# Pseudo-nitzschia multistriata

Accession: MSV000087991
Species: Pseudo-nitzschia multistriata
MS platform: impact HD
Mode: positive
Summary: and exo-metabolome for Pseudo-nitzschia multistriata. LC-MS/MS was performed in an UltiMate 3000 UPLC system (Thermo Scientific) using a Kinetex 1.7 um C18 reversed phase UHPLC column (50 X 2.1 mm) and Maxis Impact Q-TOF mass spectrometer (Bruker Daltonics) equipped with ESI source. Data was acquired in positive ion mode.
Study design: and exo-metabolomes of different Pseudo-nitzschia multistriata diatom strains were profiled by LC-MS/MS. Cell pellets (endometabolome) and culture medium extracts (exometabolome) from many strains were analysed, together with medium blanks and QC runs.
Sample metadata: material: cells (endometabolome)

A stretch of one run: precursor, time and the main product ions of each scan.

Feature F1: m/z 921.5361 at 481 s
Peak m/z | 643.2336 | 644.2334 | 625.2205 | 645.2341 | 921.5353 | 642.2210 | 627.2238 | 646.2313 | 626.2285 | 583.2100 | 537.2070 | 639.2786 | 622.0350 | 584.2169 | 607.2415 | 638.2745 | 608.2736 | 137.0667 | 595.1848
Relative intensity | 999 | 507 | 487 | 317 | 275 | 224 | 220 | 174 | 70 | 61 | 59 | 59 | 55 | 51 | 51 | 50 | 41 | 40 | 40

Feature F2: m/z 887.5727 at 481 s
Peak m/z | 887.5715 | 575.2618 | 609.2730 | 610.2728 | 591.2587 | 885.5574 | 576.2655 | 593.2723 | 608.2623 | 592.2692 | 855.5455 | 549.2399 | 503.2272 | 311.2477 | 577.2644 | 828.5365 | 828.5749 | 590.2507 | 547.2778 | 433.2978 | 827.5305 | 517.2606 | 611.2777
Relative intensity | 999 | 422 | 198 | 193 | 190 | 173 | 164 | 113 | 105 | 89 | 81 | 76 | 75 | 71 | 71 | 71 | 69 | 67 | 64 | 63 | 62 | 60 | 55

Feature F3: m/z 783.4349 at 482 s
Peak m/z | 783.4355 | 561.4493 | 124.0557 | 551.3263 | 122.0650 | 495.2601 | 607.3923 | 555.2198 | 552.3327 | 496.2712 | 663.4557 | 664.4574 | 562.4500 | 608.3961 | 184.0485 | 556.2225 | 325.2218 | 439.1929 | 311.2416 | 285.2289 | 248.9827 | 123.0648 | 440.2032 | 125.0559 | 351.2477 | 479.2164 | 273.1707 | 781.4299
Relative intensity | 999 | 919 | 879 | 849 | 569 | 562 | 545 | 511 | 251 | 198 | 197 | 193 | 171 | 155 | 149 | 132 | 79 | 75 | 74 | 71 | 67 | 65 | 61 | 57 | 57 | 55 | 48 | 41

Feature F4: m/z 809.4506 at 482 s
Peak m/z | 809.4526 | 587.4668 | 184.0490 | 555.2194 | 581.2318 | 807.4265 | 588.4762 | 311.2419 | 123.0528 | 585.4420 | 377.1652 | 285.2227
Relative intensity | 999 | 258 | 136 | 127 | 104 | 92 | 91 | 59 | 54 | 53 | 48 | 46

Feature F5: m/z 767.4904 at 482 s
Peak m/z | 311.2460 | 102.0923 | 595.4684 | 312.2468 | 119.0538 | 159.0884 | 359.2491 | 285.2294 | 149.1046 | 596.4762 | 131.0532 | 511.2530 | 83.0475 | 552.3325 | 97.0657 | 536.4446 | 765.4233 | 108.0459 | 124.0533 | 211.1880 | 607.3884 | 123.0848
Relative intensity | 999 | 285 | 261 | 221 | 120 | 106 | 96 | 93 | 89 | 80 | 79 | 76 | 74 | 65 | 62 | 62 | 60 | 55 | 54 | 52 | 51 | 51

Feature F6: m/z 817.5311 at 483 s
Peak m/z | 817.5326 | 588.4683 | 541.2413 | 757.5183 | 593.2720 | 372.9815 | 589.4767 | 758.5203 | 587.4560 | 311.2423 | 321.1560
Relative intensity | 999 | 101 | 71 | 57 | 49 | 49 | 39 | 34 | 32 | 29 | 28

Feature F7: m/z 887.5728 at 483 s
Peak m/z | 575.2643 | 547.2672 | 887.5740 | 576.2663 | 515.2390 | 548.2678 | 609.2667 | 608.2598 | 577.2706 | 610.2769 | 885.5767 | 543.2355 | 593.2740 | 591.2613 | 621.3026 | 827.5616 | 531.2343 | 622.0419 | 549.2672
Relative intensity | 999 | 370 | 342 | 243 | 114 | 89 | 89 | 85 | 78 | 77 | 67 | 63 | 63 | 62 | 58 | 56 | 54 | 52 | 48

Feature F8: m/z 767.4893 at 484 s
Peak m/z | 311.2451 | 595.4727 | 359.2495 | 765.4263 | 312.2498 | 102.0949 | 536.4364 | 211.1830 | 185.1077 | 496.2701 | 596.4789 | 598.4948 | 764.4574
Relative intensity | 999 | 235 | 180 | 141 | 129 | 118 | 112 | 85 | 69 | 65 | 61 | 57 | 54

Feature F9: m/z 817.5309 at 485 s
Peak m/z | 817.5305 | 757.5024 | 758.5103 | 588.4729 | 587.4606 | 815.5170 | 285.2298 | 354.9662 | 589.4697 | 459.2005 | 583.1805 | 327.1495 | 611.1881 | 585.1837 | 374.9861 | 318.9444 | 311.2458 | 312.2464 | 372.9819 | 785.4937 | 759.5179 | 525.1642 | 609.2051 | 814.4820
Relative intensity | 999 | 54 | 44 | 36 | 25 | 23 | 21 | 18 | 18 | 16 | 16 | 15 | 15 | 15 | 14 | 13 | 13 | 13 | 12 | 12 | 12 | 11 | 11 | 11

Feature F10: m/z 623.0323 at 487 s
Peak m/z | 623.0317 | 540.0033 | 477.9845 | 558.0157 | 475.9877 | 393.9620 | 455.9811 | 541.0042 | 331.9415 | 413.9701 | 415.9667 | 351.9486 | 289.9285 | 457.9778 | 311.9362 | 309.9378 | 456.9891 | 329.9456 | 391.9671 | 353.9481 | 290.9140 | 395.9579 | 352.9352 | 291.9275 | 269.9200 | 478.9896 | 559.0161
Relative intensity | 999 | 827 | 342 | 334 | 252 | 207 | 192 | 148 | 125 | 121 | 111 | 95 | 59 | 58 | 55 | 48 | 46 | 44 | 41 | 41 | 40 | 40 | 40 | 39 | 37 | 37 | 35

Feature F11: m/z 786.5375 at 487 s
Peak m/z | 561.4468 | 124.0550 | 607.3926 | 783.4356 | 495.2639 | 551.3285 | 562.4508 | 122.0638 | 552.3293 | 496.2675 | 663.4526 | 194.9806 | 784.4301 | 479.2150 | 555.2213 | 608.3896 | 664.4550 | 325.2215 | 125.0581 | 439.1985 | 351.2388 | 577.2512 | 311.2452 | 551.2466 | 617.4498 | 557.2139 | 184.0484 | 359.2414
Relative intensity | 999 | 668 | 502 | 417 | 410 | 403 | 401 | 305 | 288 | 277 | 261 | 259 | 251 | 235 | 216 | 186 | 181 | 86 | 77 | 68 | 67 | 67 | 60 | 60 | 53 | 48 | 46 | 42

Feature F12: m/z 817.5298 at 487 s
Peak m/z | 817.5279 | 588.4686 | 757.5139 | 311.2499 | 609.2048 | 372.9699 | 589.4727 | 587.4567 | 327.1508 | 285.2254 | 814.4933 | 298.9421 | 392.9920 | 568.1797 | 591.1956 | 603.1972
Relative intensity | 999 | 166 | 92 | 69 | 58 | 48 | 48 | 44 | 42 | 41 | 37 | 34 | 32 | 29 | 29 | 29

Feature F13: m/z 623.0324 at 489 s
Peak m/z | 623.0320 | 540.0028 | 558.0143 | 477.9855 | 475.9882 | 393.9633 | 455.9828 | 415.9648 | 541.0066 | 331.9417 | 413.9715 | 351.9488 | 289.9287 | 353.9429 | 291.9259 | 457.9816 | 478.9822 | 559.0135 | 269.9238 | 329.9467 | 287.9311 | 411.9716 | 204.9531 | 274.9177 | 416.9587
Relative intensity | 999 | 973 | 357 | 319 | 235 | 211 | 169 | 135 | 120 | 120 | 98 | 77 | 65 | 58 | 54 | 53 | 47 | 46 | 46 | 45 | 40 | 40 | 40 | 39 | 39

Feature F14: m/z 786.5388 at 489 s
Peak m/z | 561.4460 | 124.0553 | 783.4339 | 551.3285 | 495.2640 | 607.3903 | 663.4566 | 122.0643 | 562.4498 | 784.4343 | 552.3266 | 194.9813 | 608.3949 | 479.2105 | 496.2633 | 555.2194 | 351.2410 | 664.4602 | 563.4517 | 439.1982 | 431.2081 | 325.2241 | 609.3997 | 551.2493 | 248.9850 | 480.2110 | 559.4399 | 617.4626
Relative intensity | 999 | 772 | 562 | 528 | 496 | 420 | 416 | 394 | 343 | 299 | 265 | 262 | 247 | 227 | 167 | 151 | 129 | 128 | 95 | 90 | 85 | 74 | 70 | 67 | 62 | 56 | 56 | 51

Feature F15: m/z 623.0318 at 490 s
Peak m/z | 540.0026 | 623.0320 | 477.9840 | 558.0142 | 393.9621 | 475.9879 | 455.9805 | 413.9682 | 541.0045 | 415.9644 | 331.9411 | 351.9519 | 353.9438 | 478.9822 | 289.9259 | 287.9343 | 457.9792 | 373.9539 | 290.9132 | 395.9631 | 291.9232 | 311.9336 | 493.9999 | 329.9458 | 333.9376 | 125.9610 | 248.9615
Relative intensity | 999 | 978 | 375 | 361 | 264 | 252 | 214 | 151 | 141 | 120 | 104 | 98 | 75 | 72 | 66 | 60 | 57 | 56 | 53 | 48 | 48 | 48 | 44 | 43 | 43 | 41 | 41

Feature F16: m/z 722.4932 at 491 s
Peak m/z | 551.3256 | 495.2599 | 607.3910 | 663.4536 | 608.3970 | 552.3309 | 496.2653 | 439.1962 | 664.4545 | 685.4343 | 440.2044 | 553.3306 | 609.3936 | 665.4561 | 497.2673 | 549.4834
Relative intensity | 999 | 879 | 798 | 438 | 312 | 307 | 201 | 174 | 161 | 73 | 68 | 63 | 62 | 49 | 44 | 41

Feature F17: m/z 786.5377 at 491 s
Peak m/z | 561.4456 | 124.0556 | 551.3246 | 607.3918 | 783.4353 | 495.2631 | 562.4498 | 122.0638 | 784.4326 | 663.4579 | 608.3932 | 194.9800 | 479.2101 | 496.2694 | 555.2157 | 431.2046 | 325.2224 | 552.3340 | 439.1942 | 664.4555 | 551.2513 | 311.2435 | 563.4466 | 270.9753 | 123.0659 | 609.3946 | 127.0924 | 617.4441
Relative intensity | 999 | 762 | 567 | 505 | 487 | 324 | 310 | 292 | 272 | 253 | 232 | 222 | 215 | 198 | 192 | 154 | 150 | 135 | 128 | 96 | 83 | 81 | 74 | 68 | 66 | 66 | 56 | 54

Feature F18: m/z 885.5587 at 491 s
Peak m/z | 591.2593 | 609.2726 | 592.2631 | 608.2690 | 531.2339 | 885.5587 | 610.2748 | 559.2369 | 611.2843 | 868.5485 | 532.2407 | 593.2656 | 590.2534 | 550.2528 | 867.5504 | 560.2495 | 549.2402
Relative intensity | 999 | 644 | 279 | 224 | 188 | 177 | 153 | 148 | 85 | 84 | 79 | 78 | 72 | 65 | 62 | 59 | 58

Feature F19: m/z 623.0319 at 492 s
Peak m/z | 623.0319 | 540.0023 | 477.9848 | 558.0148 | 455.9803 | 475.9867 | 393.9607 | 413.9691 | 415.9651 | 331.9419 | 541.0065 | 351.9518 | 457.9766 | 290.9134 | 391.9637 | 352.9324 | 289.9298 | 353.9448 | 247.9129 | 478.9784 | 274.9133 | 269.9203 | 125.9584 | 411.9711
Relative intensity | 999 | 910 | 359 | 338 | 214 | 198 | 197 | 153 | 136 | 118 | 109 | 87 | 79 | 62 | 48 | 47 | 46 | 46 | 43 | 41 | 38 | 37 | 37 | 37

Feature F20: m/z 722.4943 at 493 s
Peak m/z | 551.3250 | 495.2614 | 607.3906 | 663.4550 | 496.2641 | 552.3307 | 608.3946 | 439.1958 | 664.4541 | 497.2699 | 685.4341 | 553.3325 | 665.4578 | 609.3890 | 549.4943
Relative intensity | 999 | 893 | 636 | 356 | 355 | 295 | 290 | 225 | 213 | 89 | 79 | 79 | 56 | 47 | 42

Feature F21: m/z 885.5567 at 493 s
Peak m/z | 591.2571 | 609.2679 | 592.2653 | 610.2719 | 531.2373 | 608.2620 | 885.5573 | 559.2341 | 611.2885 | 549.2526 | 515.2444 | 867.5420 | 593.2676 | 590.2495 | 560.2360 | 532.2391 | 577.2372 | 548.2454 | 550.2529 | 503.2355
Relative intensity | 999 | 545 | 368 | 281 | 249 | 189 | 166 | 147 | 115 | 81 | 80 | 75 | 59 | 57 | 50 | 47 | 47 | 47 | 42 | 40

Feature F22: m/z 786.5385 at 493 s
Peak m/z | 124.0555 | 561.4468 | 783.4358 | 551.3268 | 607.3938 | 122.0653 | 562.4515 | 784.4415 | 495.2593 | 479.2110 | 663.4528 | 194.9812 | 555.2182 | 563.4572 | 608.3906 | 664.4562 | 556.2308 | 552.3312 | 351.2433 | 431.2122 | 125.0582 | 325.2188 | 123.0629 | 564.4720 | 311.2411 | 665.4661 | 496.2620 | 333.2257
Relative intensity | 999 | 988 | 753 | 674 | 630 | 583 | 455 | 434 | 377 | 275 | 258 | 256 | 236 | 173 | 156 | 146 | 142 | 141 | 137 | 112 | 106 | 105 | 99 | 91 | 87 | 84 | 80 | 69

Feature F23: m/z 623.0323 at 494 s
Peak m/z | 540.0029 | 623.0324 | 477.9828 | 558.0139 | 393.9607 | 475.9893 | 455.9833 | 413.9688 | 415.9651 | 331.9423 | 541.0060 | 351.9502 | 457.9756 | 373.9547 | 289.9259 | 352.9332 | 125.9604 | 353.9449
Relative intensity | 999 | 920 | 349 | 273 | 224 | 194 | 161 | 155 | 102 | 93 | 92 | 61 | 56 | 56 | 55 | 51 | 45 | 44

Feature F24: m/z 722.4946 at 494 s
Peak m/z | 551.3267 | 495.2618 | 607.3936 | 663.4551 | 552.3304 | 496.2643 | 608.3940 | 439.1986 | 664.4567 | 685.4368 | 609.3973 | 383.1286 | 665.4565 | 440.1972 | 497.2559
Relative intensity | 999 | 975 | 823 | 431 | 393 | 377 | 335 | 256 | 179 | 115 | 112 | 71 | 65 | 54 | 40

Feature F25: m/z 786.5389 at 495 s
Peak m/z | 561.4485 | 124.0563 | 551.3262 | 783.4343 | 607.3916 | 495.2599 | 122.0651 | 562.4514 | 784.4396 | 555.2213 | 663.4528 | 479.2115 | 194.9804 | 608.3942 | 563.4596 | 664.4598 | 552.3380 | 351.2428 | 325.2244 | 431.2129 | 617.4567 | 553.3322 | 496.2662 | 556.2204 | 577.2665 | 125.0602 | 564.4613 | 123.0657
Relative intensity | 999 | 619 | 572 | 535 | 452 | 419 | 384 | 309 | 279 | 264 | 215 | 198 | 172 | 167 | 164 | 160 | 132 | 114 | 87 | 87 | 72 | 66 | 62 | 58 | 58 | 56 | 49 | 46

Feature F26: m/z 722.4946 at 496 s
Peak m/z | 551.3264 | 495.2616 | 607.3915 | 663.4535 | 496.2670 | 552.3310 | 439.1987 | 608.3934 | 664.4604 | 609.3953 | 685.4396 | 553.3327 | 440.1996 | 549.4872 | 497.2748 | 383.1310
Relative intensity | 999 | 946 | 639 | 449 | 322 | 318 | 248 | 244 | 155 | 111 | 100 | 92 | 65 | 55 | 50 | 42

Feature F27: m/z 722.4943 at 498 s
Peak m/z | 495.2625 | 551.3264 | 607.3901 | 552.3267 | 663.4559 | 608.3962 | 496.2628 | 664.4609 | 685.4376 | 439.1969 | 440.2006 | 609.4014 | 665.4616 | 549.4840 | 553.3292 | 383.1309
Relative intensity | 999 | 956 | 604 | 373 | 342 | 301 | 272 | 155 | 112 | 106 | 74 | 73 | 52 | 51 | 46 | 42

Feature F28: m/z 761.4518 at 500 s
Peak m/z | 535.4291 | 536.4323 | 325.2244 | 189.0681 | 761.4528 | 551.2475 | 184.0482 | 537.4347 | 495.2564 | 607.3885
Relative intensity | 999 | 459 | 209 | 198 | 160 | 137 | 112 | 82 | 67 | 64

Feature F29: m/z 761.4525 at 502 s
Peak m/z | 535.4302 | 536.4330 | 325.2242 | 761.4467 | 551.2477 | 537.4390 | 184.0489 | 551.3268 | 495.2589 | 607.3934 | 189.0686
Relative intensity | 999 | 269 | 190 | 111 | 97 | 85 | 81 | 81 | 75 | 51 | 44

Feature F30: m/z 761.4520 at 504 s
Peak m/z | 535.4309 | 536.4318 | 325.2252 | 761.4520 | 607.3897 | 537.4420 | 551.3257 | 551.2504 | 552.2543 | 184.0509 | 102.0934 | 285.2310
Relative intensity | 999 | 369 | 211 | 150 | 90 | 76 | 70 | 63 | 54 | 51 | 46 | 40

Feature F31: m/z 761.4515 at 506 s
Peak m/z | 535.4288 | 536.4357 | 551.2492 | 761.4509 | 537.4333 | 325.2216 | 184.0493 | 495.2568 | 551.3239 | 230.9740 | 285.2274 | 663.4689
Relative intensity | 999 | 329 | 133 | 119 | 88 | 84 | 76 | 62 | 60 | 50 | 44 | 43

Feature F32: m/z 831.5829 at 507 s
Peak m/z | 831.5811 | 553.2803 | 554.2803 | 552.2698 | 285.2290 | 166.0728 | 583.1882 | 184.0484 | 372.9793 | 286.2326 | 375.1648 | 165.0879 | 584.2125 | 565.1811 | 581.2378
Relative intensity | 999 | 627 | 308 | 264 | 197 | 145 | 145 | 96 | 88 | 63 | 54 | 50 | 46 | 38 | 38

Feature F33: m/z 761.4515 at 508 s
Peak m/z | 535.4323 | 536.4318 | 325.2215 | 184.0498 | 761.4518 | 551.2508 | 495.2592 | 552.3275 | 307.2136 | 537.4344 | 753.9974
Relative intensity | 999 | 358 | 193 | 100 | 78 | 72 | 51 | 51 | 47 | 44 | 41

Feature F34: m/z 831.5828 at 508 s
Peak m/z | 831.5853 | 553.2785 | 554.2806 | 552.2775 | 285.2289 | 583.1855 | 372.9768 | 166.0710 | 555.2807 | 336.9590 | 184.0481 | 165.0842 | 298.9313 | 169.0611 | 585.1921
Relative intensity | 999 | 630 | 292 | 256 | 149 | 134 | 84 | 64 | 64 | 40 | 39 | 34 | 34 | 29 | 28

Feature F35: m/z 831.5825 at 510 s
Peak m/z | 831.5839 | 553.2758 | 552.2718 | 554.2840 | 285.2288 | 555.2854 | 583.1852 | 184.0512 | 372.9819 | 585.1914 | 166.0667
Relative intensity | 999 | 774 | 299 | 208 | 129 | 98 | 56 | 55 | 53 | 39 | 37

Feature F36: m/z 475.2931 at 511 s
Peak m/z | 251.0303 | 363.1607 | 307.0961 | 364.1595 | 308.0985 | 252.0358 | 137.0648 | 419.2326 | 123.0494 | 213.0954 | 133.9428 | 253.0365 | 157.0586
Relative intensity | 999 | 499 | 460 | 155 | 146 | 110 | 80 | 64 | 61 | 60 | 53 | 50 | 47

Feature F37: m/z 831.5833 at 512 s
Peak m/z | 831.5829 | 553.2775 | 552.2682 | 554.2800 | 555.2800 | 285.2240 | 583.1854 | 166.0707 | 184.0496
Relative intensity | 999 | 717 | 316 | 250 | 67 | 45 | 43 | 35 | 32

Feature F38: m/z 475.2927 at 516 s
Peak m/z | 251.0287 | 307.0969 | 363.1599 | 252.0336 | 364.1635 | 123.0501 | 308.0968 | 419.2224 | 97.0279 | 473.3282 | 109.0701 | 124.0551
Relative intensity | 999 | 822 | 459 | 234 | 123 | 88 | 80 | 71 | 64 | 54 | 51 | 50

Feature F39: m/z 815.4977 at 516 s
Peak m/z | 589.4804 | 590.4829 | 587.4625 | 351.2396 | 588.4717 | 813.4693 | 812.4626 | 591.4872 | 577.2613 | 815.5006 | 579.2876 | 580.2733 | 811.4705 | 285.2233 | 353.2487 | 556.2249 | 230.9744
Relative intensity | 999 | 440 | 367 | 193 | 156 | 151 | 148 | 133 | 97 | 96 | 77 | 59 | 55 | 54 | 47 | 46 | 43

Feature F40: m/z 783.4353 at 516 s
Peak m/z | 783.4355 | 124.0555 | 551.3267 | 495.2605 | 607.3912 | 561.4455 | 122.0653 | 555.2205 | 663.4565 | 184.0491 | 552.3315 | 608.3903 | 496.2660 | 664.4595 | 123.0691 | 556.2240 | 325.2259 | 351.2388 | 285.2315 | 577.2653 | 562.4498 | 313.2598 | 439.2007 | 307.2165 | 557.2140 | 194.9808 | 553.3295
Relative intensity | 999 | 856 | 738 | 686 | 656 | 571 | 359 | 322 | 273 | 201 | 172 | 165 | 117 | 114 | 113 | 102 | 84 | 69 | 67 | 56 | 55 | 48 | 47 | 46 | 46 | 42 | 37

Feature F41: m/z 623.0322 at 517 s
Peak m/z | 623.0316 | 540.0024 | 477.9841 | 558.0151 | 475.9888 | 393.9614 | 455.9811 | 413.9690 | 415.9646 | 541.0048 | 331.9419 | 351.9484 | 289.9287 | 457.9781 | 287.9333 | 395.9577 | 269.9212 | 478.9844 | 559.0186 | 291.9232 | 290.9129 | 373.9548
Relative intensity | 999 | 832 | 362 | 277 | 182 | 168 | 154 | 136 | 135 | 127 | 98 | 90 | 58 | 54 | 51 | 49 | 43 | 42 | 40 | 39 | 39 | 34

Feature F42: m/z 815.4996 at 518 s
Peak m/z | 589.4786 | 590.4838 | 587.4641 | 812.4642 | 815.5015 | 351.2370 | 813.4716 | 577.2580 | 353.2572 | 591.4851 | 579.2800 | 588.4691 | 811.4626 | 285.2282 | 555.2200 | 580.2841
Relative intensity | 999 | 389 | 203 | 180 | 173 | 171 | 117 | 104 | 104 | 80 | 71 | 68 | 60 | 60 | 44 | 42

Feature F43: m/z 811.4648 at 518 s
Peak m/z | 811.4648 | 589.4780 | 809.4518 | 587.4666 | 590.4828 | 555.2220 | 583.2515 | 588.4638 | 557.2269 | 313.2570 | 351.2407 | 584.2532 | 585.4500 | 353.2627 | 197.0608 | 577.2551 | 97.0282 | 579.2768 | 270.9735
Relative intensity | 999 | 921 | 422 | 292 | 209 | 168 | 144 | 121 | 73 | 58 | 53 | 49 | 48 | 46 | 45 | 43 | 41 | 39 | 37

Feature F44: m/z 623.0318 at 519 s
Peak m/z | 623.0316 | 540.0030 | 477.9841 | 558.0135 | 475.9888 | 393.9622 | 455.9818 | 413.9691 | 415.9641 | 541.0067 | 331.9427 | 351.9504 | 289.9274 | 457.9773 | 559.0192 | 478.9856 | 329.9461 | 291.9243 | 290.9125 | 333.9384
Relative intensity | 999 | 829 | 314 | 307 | 202 | 189 | 159 | 127 | 107 | 106 | 87 | 75 | 57 | 57 | 41 | 37 | 36 | 35 | 34 | 33

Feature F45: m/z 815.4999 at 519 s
Peak m/z | 589.4796 | 590.4853 | 812.4672 | 815.5034 | 587.4646 | 351.2426 | 813.4688 | 579.2773 | 591.4907 | 577.2646 | 353.2601 | 248.9868 | 811.4565
Relative intensity | 999 | 306 | 178 | 118 | 107 | 103 | 83 | 68 | 66 | 60 | 57 | 41 | 40

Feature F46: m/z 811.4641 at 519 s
Peak m/z | 811.4672 | 589.4779 | 809.4518 | 587.4652 | 590.4818 | 555.2136 | 583.2526 | 353.2508 | 351.2412 | 577.2639 | 584.2469 | 556.2272 | 146.1246 | 313.2632 | 270.9689 | 588.4611 | 809.6187 | 561.2699
Relative intensity | 999 | 907 | 459 | 244 | 182 | 133 | 120 | 111 | 108 | 87 | 79 | 74 | 73 | 49 | 49 | 47 | 44 | 38

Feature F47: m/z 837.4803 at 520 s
Peak m/z | 837.4824 | 581.2406 | 583.2544 | 835.4709 | 313.2601 | 285.2238 | 833.5834 | 392.9882 | 374.9788 | 584.2698 | 173.0604 | 107.0499 | 161.1024 | 567.1782 | 834.6027 | 607.3929 | 604.1951 | 193.9912 | 565.1638 | 834.4734
Relative intensity | 999 | 228 | 115 | 102 | 65 | 53 | 43 | 38 | 36 | 35 | 34 | 31 | 29 | 29 | 28 | 27 | 27 | 27 | 26 | 26

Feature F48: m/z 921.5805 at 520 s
Peak m/z | 611.2495 | 583.2504 | 599.2801 | 598.2767 | 877.5931 | 921.5823 | 600.2828 | 642.2722 | 612.2505 | 582.2439 | 889.5560 | 610.2328 | 524.2385 | 584.2879 | 643.2710 | 566.2485 | 878.5928 | 890.5643 | 608.4031 | 862.5502 | 584.2507 | 622.0267 | 696.6204 | 140.0528 | 639.2774 | 697.6362 | 496.2298 | 861.5412
Relative intensity | 999 | 988 | 942 | 578 | 514 | 433 | 357 | 350 | 348 | 330 | 318 | 271 | 250 | 246 | 246 | 241 | 226 | 217 | 190 | 183 | 174 | 171 | 164 | 147 | 147 | 140 | 133 | 129

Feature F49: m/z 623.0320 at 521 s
Peak m/z | 623.0317 | 540.0035 | 477.9848 | 558.0145 | 475.9883 | 393.9625 | 455.9814 | 413.9695 | 541.0055 | 415.9659 | 331.9424 | 351.9493 | 289.9276 | 457.9766 | 287.9335 | 329.9457 | 559.0176 | 333.9356 | 291.9240 | 478.9818
Relative intensity | 999 | 923 | 350 | 319 | 225 | 198 | 190 | 138 | 121 | 120 | 113 | 70 | 70 | 57 | 43 | 42 | 40 | 40 | 38 | 37

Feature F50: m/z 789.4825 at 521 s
Peak m/z | 563.4632 | 564.4655 | 561.4474 | 124.0559 | 789.4784 | 551.3267 | 325.2232 | 194.9811 | 495.2643 | 562.4493 | 607.3920 | 313.2618 | 551.2422 | 608.3926 | 663.4504 | 579.2678 | 565.4651 | 353.2539 | 664.4606
Relative intensity | 999 | 329 | 249 | 142 | 130 | 127 | 118 | 114 | 104 | 97 | 82 | 77 | 75 | 72 | 67 | 63 | 63 | 57 | 47

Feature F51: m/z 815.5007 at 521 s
Peak m/z | 589.4786 | 590.4850 | 812.4691 | 815.5007 | 813.4731 | 351.2385 | 577.2642 | 591.4826 | 353.2542 | 811.4706 | 587.4650 | 579.2836 | 352.2449
Relative intensity | 999 | 378 | 234 | 184 | 122 | 96 | 84 | 82 | 79 | 64 | 57 | 48 | 41
